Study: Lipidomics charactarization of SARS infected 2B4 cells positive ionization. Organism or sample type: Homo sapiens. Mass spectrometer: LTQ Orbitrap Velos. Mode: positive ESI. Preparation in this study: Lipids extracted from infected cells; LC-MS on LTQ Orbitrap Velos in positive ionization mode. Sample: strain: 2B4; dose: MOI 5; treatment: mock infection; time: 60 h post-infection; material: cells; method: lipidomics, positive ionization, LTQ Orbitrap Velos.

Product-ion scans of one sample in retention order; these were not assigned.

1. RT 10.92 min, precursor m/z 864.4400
450.3858 6
534.3364 8
540.5945 8
599.0916 7
636.2997 7
653.7104 47
659.4546 7
679.6441 47
717.4960 8
728.5049 14
763.5828 16
764.3794 7
770.3676 8
808.4385 9
811.5009 11
821.3487 8
828.5015 7
829.5192 25
837.4775 7
841.6661 6
846.4162 38
847.6270 100

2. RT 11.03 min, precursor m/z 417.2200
119.0853 100
120.0887 66
121.0919 17

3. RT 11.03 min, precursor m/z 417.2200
91.0458 4
119.0395 100
120.0273 68
121.0323 19
126.9991 7
127.9940 4
133.0077 5
134.1124 3
248.0790 2
277.1676 2
278.1016 5
279.0770 7
281.1025 2
295.0985 5
296.0856 15
297.1110 21
399.2424 3

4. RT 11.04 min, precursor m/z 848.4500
415.2487 100
416.2648 81
417.2429 98
432.2695 85
433.2482 57
434.3292 43
593.2902 25
628.3268 36
629.3618 37
649.6042 40
663.6035 23
697.4193 28
719.5645 22
730.5776 36
745.4028 24
747.6123 70
813.4854 61
829.6707 37
830.5419 42
831.3353 66
832.0137 22
848.4567 52

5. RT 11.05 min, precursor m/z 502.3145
195.1325 6
264.3103 2
361.2156 4
372.0941 8
373.0960 14
397.0492 3
411.2457 3
413.2518 4
415.2056 19
428.3227 7
429.1931 26
439.1065 3
456.3585 4
467.3440 7
472.3813 3
484.3352 15
485.3403 100

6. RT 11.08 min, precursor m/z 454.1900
263.1635 5
319.1077 7
351.2953 8
383.1753 5
408.2477 7
410.3066 6
435.2725 97
436.2627 46
454.1916 100

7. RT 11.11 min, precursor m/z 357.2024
119.0464 5
126.0450 12
161.0301 4
177.1169 4
184.0577 75
195.0607 79
213.0713 100
223.0524 19
238.0627 16
240.1034 4
241.0616 9
251.1153 5
266.0735 76
269.0901 9
284.0748 11
297.0947 5
301.1029 5
311.1439 7
321.1908 6
322.1366 8
339.1777 34
340.1562 5

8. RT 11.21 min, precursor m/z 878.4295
356.2360 11
447.7876 12
577.5369 16
594.3984 17
627.4379 12
693.6371 13
697.3550 10
743.4654 10
768.2623 10
786.4886 11
791.6797 14
802.4679 11
807.4564 16
815.4730 12
822.3821 14
825.4536 20
832.3362 30
842.5554 32
843.4913 62
850.3447 10
860.4119 100
861.5092 63

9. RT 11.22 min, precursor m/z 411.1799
105.0325 4
111.0316 10
119.0512 2
133.0366 100
201.0776 3
215.0575 6
243.0886 29
261.1073 38
277.0969 12
365.2187 4
375.2787 4
392.3428 4
393.2492 20
394.2809 4

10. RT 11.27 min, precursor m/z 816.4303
184.0503 3
605.5514 12
617.5268 2
629.5923 4
630.6173 7
631.5718 100
632.2065 4
753.3042 2
781.4051 10
798.3978 9
799.4189 10

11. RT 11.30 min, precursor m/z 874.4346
283.0659 5
443.7672 7
494.4827 5
559.3369 7
569.3296 14
591.6158 4
607.3513 7
675.6345 5
689.5969 33
740.4503 30
741.3623 100
760.6046 6
761.3897 7
773.5659 5
787.5772 7
821.2514 5
828.3504 6
831.7416 5
838.8490 9
839.6700 18
856.6871 28
857.4479 29

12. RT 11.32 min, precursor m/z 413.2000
110.9938 4
119.0455 43
128.9872 13
133.0153 28
133.9959 4
145.0584 4
173.0480 7
199.0826 10
215.0865 8
227.0676 7
245.0845 15
261.1187 5
263.0947 15
277.1595 6
279.0883 100
339.1605 11
357.1883 4
367.1776 8
377.2118 5
394.2579 4
395.2368 65
396.2861 20

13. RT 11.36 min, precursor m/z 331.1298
83.0558 8
101.0403 3
174.9829 54
181.0035 5
225.0544 3
227.0334 8
231.0360 32
249.1025 5
253.0342 2
261.1895 2
271.1226 3
274.1170 3
275.0523 100
285.1447 6
287.1176 3
289.1211 4
295.1610 6
301.1020 3
303.1515 6
312.1934 12
313.1666 43
314.1606 3

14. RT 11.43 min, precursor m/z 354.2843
103.0642 100
175.0578 78
337.1503 43

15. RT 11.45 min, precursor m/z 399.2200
111.0177 2
119.0524 100
120.0291 3
128.9877 8
133.0045 4
151.0031 2
261.0643 20
263.0935 12
279.0925 33
299.1101 5
329.1772 2
381.2108 12

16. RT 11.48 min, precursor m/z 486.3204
191.0564 16
319.0097 13
336.1955 7
360.1905 8
372.2297 7
385.2179 7
399.2141 9
410.2932 8
412.2865 15
423.0718 11
426.2070 10
430.1261 19
440.2070 27
442.3220 10
444.1756 6
450.2252 12
451.2390 31
456.3004 8
468.2713 100
469.2512 89
477.1506 17
477.8987 9

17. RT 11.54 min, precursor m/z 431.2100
119.0321 12
133.0307 15
134.0715 11
135.0617 9
279.0954 7
281.1297 9
297.1201 24
311.2376 7
318.9288 15
320.9042 22
343.0467 9
356.2222 9
357.1995 45
368.3132 7
371.2115 7
385.2066 21
395.2764 10
396.3158 8
412.2380 8
413.1970 100
414.1660 34
415.0358 7

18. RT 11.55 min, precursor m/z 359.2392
233.2899 3
238.0371 4
267.1386 4
269.1744 3
271.0995 6
277.1573 5
285.1679 9
287.1335 5
295.1993 4
299.2156 9
301.2172 5
303.1280 24
313.1489 13
315.2325 4
317.2274 4
321.3343 10
323.2520 10
327.0169 6
331.1860 9
340.2540 7
341.1819 100
342.1374 12

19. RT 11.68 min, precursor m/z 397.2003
91.0653 2
111.0162 2
119.0405 100
133.0326 19
199.0822 2
229.0894 4
247.1237 16
263.1024 16
271.1458 3
277.0853 6
351.1838 3
361.2393 2
379.2286 15

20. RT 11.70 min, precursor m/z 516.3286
305.1293 3
308.9995 2
373.1685 18
400.1557 3
443.2532 39
457.2054 3
460.2724 4
481.2333 5
498.2400 11
499.3219 100
507.2476 3

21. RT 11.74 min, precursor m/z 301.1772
203.1189 4
213.1304 2
217.1178 5
227.1017 6
229.2003 3
231.0582 3
239.1453 2
240.2182 4
241.1838 9
243.1221 4
245.0480 13
255.1425 24
257.1708 4
259.2085 6
265.0862 9
273.1492 14
282.2284 9
283.1320 100
284.1681 8

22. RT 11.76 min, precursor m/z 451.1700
242.1637 6
275.1286 6
283.0678 10
301.1767 9
317.0799 9
333.2324 8
337.2315 7
349.3054 7
366.2547 9
377.1900 19
381.1985 6
387.3110 7
391.1932 13
395.1246 31
405.3181 12
406.2787 11
407.3030 10
415.2706 13
423.2381 8
432.2298 26
433.2552 100
434.2622 49

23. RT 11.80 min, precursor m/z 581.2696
105.0688 6
106.0777 8
118.0776 10
119.0853 100
121.0658 6
129.0540 13
133.0645 24
134.0722 23
135.0802 43
147.0648 9
150.0664 5
192.0035 7
195.0024 41
233.1498 18
268.1176 9
344.8191 5
380.7079 6
387.2876 7
407.7328 6
434.1915 11
469.2281 9
521.2017 12

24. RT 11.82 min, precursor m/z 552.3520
107.0472 5
119.0853 7
121.0282 6
131.1056 7
135.0800 28
136.0840 13
138.0573 8
173.0966 15
174.0990 10
175.1108 5
216.9398 4
221.1485 9
233.1503 12
245.1515 7
265.1795 89
266.1828 100
289.2591 4
311.1876 7
329.7777 4
361.2965 5
435.7667 4
531.9952 4

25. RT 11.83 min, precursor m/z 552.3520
265.1468 71
266.1410 84
311.1516 10
312.1580 11
339.2076 2
459.2177 4
480.3239 2
490.3192 3
493.2475 3
497.3494 2
507.3168 3
517.3321 4
518.3911 3
523.3371 8
525.3121 2
535.3148 21
536.3329 100

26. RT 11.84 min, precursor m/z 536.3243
97.0648 3
115.0752 100
149.0449 12
157.0855 4
167.0556 3
184.0726 4
189.0946 3
264.2672 2
281.0505 17
299.0610 30
341.0177 3
344.9764 6
359.0266 5
415.0350 10
460.9544 3
461.9526 2
520.9177 29

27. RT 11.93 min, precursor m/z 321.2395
111.0070 5
133.0020 12
161.0657 3
193.0505 3
209.0896 2
221.1058 25
233.0871 4
237.1428 3
238.1263 3
247.1894 3
251.1216 70
261.0896 4
263.1524 3
265.1025 7
275.1402 5
277.1862 3
279.1179 5
285.1529 5
289.1756 2
291.1906 22
293.1461 11
303.1834 100

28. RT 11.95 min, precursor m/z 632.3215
134.9996 7
163.0026 10
209.0779 6
341.2638 14
342.2949 6
347.2743 4
419.2135 8
447.2164 100
453.1835 34
503.3319 3
521.2502 40
546.2494 6
547.2582 3
571.1910 21
571.9376 12
576.3062 5
597.3093 30
601.7408 4
614.2360 24
615.2598 37
623.2441 25
623.9294 8

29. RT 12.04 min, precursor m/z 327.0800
105.0343 5
209.1478 4
221.0944 15
223.1587 12
239.1469 4
250.9683 18
253.1547 45
257.0760 20
267.1782 5
269.2234 8
270.1317 16
271.0962 48
281.1450 86
283.1726 15
285.1086 6
291.2188 50
294.1760 14
295.2315 7
299.1890 8
308.2023 15
309.1791 100
310.1381 7

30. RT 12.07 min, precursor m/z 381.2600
185.0807 19
201.1124 5
231.1815 6
261.2686 5
263.1579 5
269.1865 5
279.1631 16
280.1497 42
281.2639 19
307.2377 7
321.2033 9
325.2723 18
335.2185 28
339.2955 9
345.1844 15
346.3083 5
349.2744 12
350.2422 7
353.1813 8
362.2645 10
363.2053 100
364.1982 23

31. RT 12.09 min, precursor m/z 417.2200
91.0553 3
92.0955 2
119.0367 100
120.0395 69
121.0442 20
126.9953 6
127.9798 3
133.0336 6
134.0190 3
248.0453 2
249.1203 2
278.1062 5
279.0600 7
281.1163 4
288.3088 4
295.0746 5
296.1072 19
297.0980 26
361.1354 4
399.2391 22
400.2036 7
401.0117 3

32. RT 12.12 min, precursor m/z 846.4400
415.2845 4
564.0143 10
605.6658 6
660.7664 7
661.7358 100
710.5400 5
714.4056 7
731.7172 9
737.3774 8
745.4043 5
755.5177 5
759.6990 5
761.5050 5
783.3141 7
787.5323 6
793.3513 8
800.4456 5
811.4207 36
827.7173 9
828.5530 30
829.4866 33
846.4381 44

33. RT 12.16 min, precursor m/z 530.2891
135.0337 100
277.1305 6
363.2416 5
419.2396 90
457.2841 3
512.3032 4
513.3124 11

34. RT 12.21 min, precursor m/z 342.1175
97.0170 48
98.0189 53
115.9854 50
133.0037 100
150.0009 25
151.0302 37
178.0330 11
205.0316 6
207.0503 7
235.0930 20
236.0634 18
248.1031 9
265.0653 50
266.0873 22
281.1163 9
285.1200 11
286.0963 6
295.1347 7
296.1183 10
323.1694 46
324.1358 59
325.1612 13

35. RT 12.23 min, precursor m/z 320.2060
151.1254 2
160.1487 3
214.1640 3
215.1187 100
221.2209 2
222.1704 4
233.1490 8
237.2102 5
238.1798 6
246.1199 3
249.1224 5
250.1059 7
256.2738 2
262.2368 3
263.1671 3
264.1277 7
274.1873 10
278.2031 4
284.2603 3
292.2202 17
302.1640 38
303.2016 15

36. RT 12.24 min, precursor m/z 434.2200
98.9842 15
119.0853 100
120.0885 52
165.0657 7
166.9759 6
177.0911 5
187.9962 5
241.2304 6
253.1349 7
254.1358 8
282.9960 6
434.2163 13

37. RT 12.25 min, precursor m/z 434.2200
119.0332 49
120.0783 21
253.1149 36
254.1422 16
266.2162 7
283.1212 36
284.0915 22
300.1940 10
320.7964 9
323.0707 19
345.1992 11
363.3763 7
374.1978 8
378.2298 9
388.2560 10
390.2841 7
398.4615 7
399.2952 24
415.4745 17
416.2313 83
417.2438 100
425.3976 8

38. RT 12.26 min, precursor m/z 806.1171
141.0692 2
169.0645 2
184.0727 26
185.0592 12
197.0702 7
201.0364 3
217.0295 3
233.0258 41
244.0884 5
260.0822 3
277.0883 2
336.1121 4
504.1705 6
568.1327 31
584.1260 3
617.0995 4
632.0937 48
681.0689 6
697.1350 3
708.1233 8
725.1277 22
789.0887 100

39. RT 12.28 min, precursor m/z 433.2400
98.9840 16
119.0853 100
133.0644 3
135.0546 2
147.0547 3
165.0655 11
177.0903 5
191.1060 2
253.1327 9
283.1437 5
299.1382 6

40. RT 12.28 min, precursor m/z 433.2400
119.0275 46
173.1331 5
209.0478 5
253.0853 23
259.1299 5
265.1615 6
266.2165 3
283.1188 24
299.1295 12
319.1832 6
320.8999 18
322.9941 12
359.1594 7
363.2319 8
373.3080 4
377.1747 9
387.2722 9
397.2871 6
398.2170 8
405.2369 4
415.2522 52
416.2154 100

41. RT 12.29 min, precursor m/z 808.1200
124.9998 4
129.0690 4
138.9093 3
184.0730 100
185.0597 13
224.2252 3
233.0252 4
237.7958 3
260.0811 5
336.1108 5
434.3145 3
542.3497 4
568.1277 8
570.1328 11
584.1353 4
586.1379 5
632.0928 6
633.1043 6
634.0955 26
710.1257 9
727.1207 4
791.0885 7

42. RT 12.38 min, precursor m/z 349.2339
221.1471 2
249.1385 71
261.1274 3
279.1145 100
279.7357 5
319.2177 6
321.2315 7
331.2299 20

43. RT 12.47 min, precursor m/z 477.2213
104.1422 5
119.0853 100
132.8374 5
133.0650 12
135.0801 14
142.8490 5
156.9796 6
163.8459 5
187.8207 5
221.1451 14
295.3203 6
307.1599 5
324.3040 5
383.1859 8

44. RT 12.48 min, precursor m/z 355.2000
179.0675 4
215.0441 8
221.1507 42
249.1458 47
267.1562 2
285.0094 8
285.1227 7
291.2292 5
319.2237 100
355.2003 20

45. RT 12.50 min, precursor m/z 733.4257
184.0171 89
185.0224 14
221.1048 20
249.1160 14
319.1933 100
698.3774 4
703.3330 2
715.3486 7
716.3515 6

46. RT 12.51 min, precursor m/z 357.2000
179.0673 4
217.0408 8
221.1506 43
222.1544 3
249.1456 48
250.1489 3
267.1560 3
287.1192 8
291.2289 5
319.2234 100
320.2271 7
321.2295 6
357.1974 20

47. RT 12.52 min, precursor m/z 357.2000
249.1326 3
286.1297 3
287.1270 12
319.2380 100
320.2162 28
321.2015 7
339.2150 3

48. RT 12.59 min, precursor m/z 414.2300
119.1590 3
132.9964 5
134.0802 3
247.1530 3
263.0517 22
279.1029 19
280.1050 36
342.2427 4
379.1586 6
396.2147 35
397.1868 100

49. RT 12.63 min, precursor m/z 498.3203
168.9659 4
228.0405 7
271.9861 15
273.0939 15
313.2577 18
357.2916 12
363.2028 6
364.2115 6
378.0974 7
393.2298 5
397.2444 5
413.1978 6
421.1718 58
422.1624 72
441.2277 16
442.2468 13
452.2638 11
462.2432 12
463.1856 10
480.2771 100
481.2699 34
489.7193 12

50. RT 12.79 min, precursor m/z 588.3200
107.0490 3
133.0646 11
134.0679 5
135.0802 100
136.0836 57
137.0867 8
173.0959 11
174.0994 6
191.1062 4
192.1100 4
285.1482 24
286.1517 40
287.1546 23
325.1791 19
326.1827 35
327.1856 27
420.2251 3
421.2270 5
571.2960 72

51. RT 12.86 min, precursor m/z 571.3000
134.9953 56
136.0070 30
136.9872 6
158.9851 7
173.0273 9
174.0382 7
265.0783 16
266.0820 23
267.0878 11
283.1060 8
284.1104 11
285.1025 67
286.0996 89
287.1094 53
325.1500 49
326.1500 100
327.1385 97
328.1565 40
329.1606 30
458.2239 6
459.2418 11
553.2518 10

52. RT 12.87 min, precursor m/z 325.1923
135.0322 30
173.0531 4
269.1107 100
293.1556 3
307.1774 14

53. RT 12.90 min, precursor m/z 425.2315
91.0579 3
119.0449 100
133.0277 13
141.0413 8
151.0243 5
157.0506 2
159.0880 3
161.0899 10
171.0757 4
187.0719 8
197.0584 2
203.0514 2
215.0826 26
233.0829 7
275.1298 21
277.0715 2
291.1349 21
365.1663 3
383.1505 2
407.2617 4
408.3292 4

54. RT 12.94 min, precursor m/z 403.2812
147.0803 5
159.0651 6
221.1145 5
221.1507 18
222.1347 21
233.1507 3
249.1459 5
251.1615 6
263.1613 36
270.2789 13
271.2823 3
287.1196 3
291.1926 90
291.2289 5
292.2127 6
303.2290 7
319.2238 6
333.2394 64
357.1981 3
361.2706 100
367.2010 4
403.2826 36

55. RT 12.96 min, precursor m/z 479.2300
90.0600 9
119.0854 13
133.0645 72
147.0802 58
201.7905 9
206.2041 10
223.1777 9
225.0908 88
226.0943 100
228.1093 27
233.1502 22
247.1691 13
255.0880 9
274.1104 9
291.1900 18
405.1715 29
409.1452 32
419.1867 13
419.9942 29
434.7113 10
438.0374 14
461.0599 27

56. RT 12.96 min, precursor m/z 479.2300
225.0967 5
227.0605 21
228.0695 23
329.1884 4
343.1685 3
344.2104 3
361.2569 4
363.2633 3
365.2470 4
405.2419 12
409.2018 7
419.3498 4
423.3053 18
433.2831 10
441.2723 4
443.2936 11
449.1420 3
461.1607 100
462.2008 91
462.9446 10
470.1317 8
470.9606 5

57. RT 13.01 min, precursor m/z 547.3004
119.0117 10
133.0033 11
207.9193 23
233.1294 52
251.0633 10
273.1457 35
393.2125 19
411.2270 20
413.2089 12
427.1670 28
442.3016 11
460.3600 24
477.2786 9
491.3122 15
501.1408 19
503.2955 10
511.3311 25
512.3311 14
517.1718 57
529.2548 100
530.2486 95
538.4282 37

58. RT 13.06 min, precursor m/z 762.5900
184.0082 100
184.9820 27
186.0039 11
319.2033 7
320.1879 6
378.2957 3
577.5587 42
621.6701 4
702.5937 2
719.4793 3
727.3962 4
744.4183 7
745.4714 25

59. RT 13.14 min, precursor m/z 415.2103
91.0668 4
119.0619 100
120.0483 55
127.0192 9
127.9886 3
133.0432 6
134.0247 2
247.0869 2
259.0941 2
260.0845 2
277.0869 6
278.0902 6
279.0808 2
280.1436 3
295.1229 15
296.1168 24
370.2026 6
398.2695 15
399.2776 3

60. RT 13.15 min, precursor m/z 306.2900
74.0987 3
118.0435 2
122.0399 14
123.0317 6
256.2579 8
257.2440 100
258.2385 5
261.2448 2
269.2398 2
287.2576 36

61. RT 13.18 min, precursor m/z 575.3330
299.1071 100
301.1200 6
321.2073 3
333.2467 6
389.3493 2
390.3457 9
455.2270 2
477.4129 3
514.1389 2
515.3942 5
519.3333 7
529.3398 7
531.3375 2
539.4418 3
540.3915 9
545.2109 11
557.3224 23
558.3209 19
566.3493 3

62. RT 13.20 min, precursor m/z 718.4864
184.0197 100
184.9557 2
478.4321 3
577.5665 84
658.6157 3
672.4442 3
673.7125 3
680.4340 2
682.4783 4
683.4464 6
694.8665 2
700.3776 11
701.4423 28

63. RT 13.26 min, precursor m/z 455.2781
249.1163 8
318.1346 3
325.1646 2
343.1525 7
381.2452 5
385.3009 4
395.3807 2
399.2264 100
400.1760 2
409.1778 4
419.3014 8
437.2719 16
438.2754 3
446.1407 4
446.8651 3
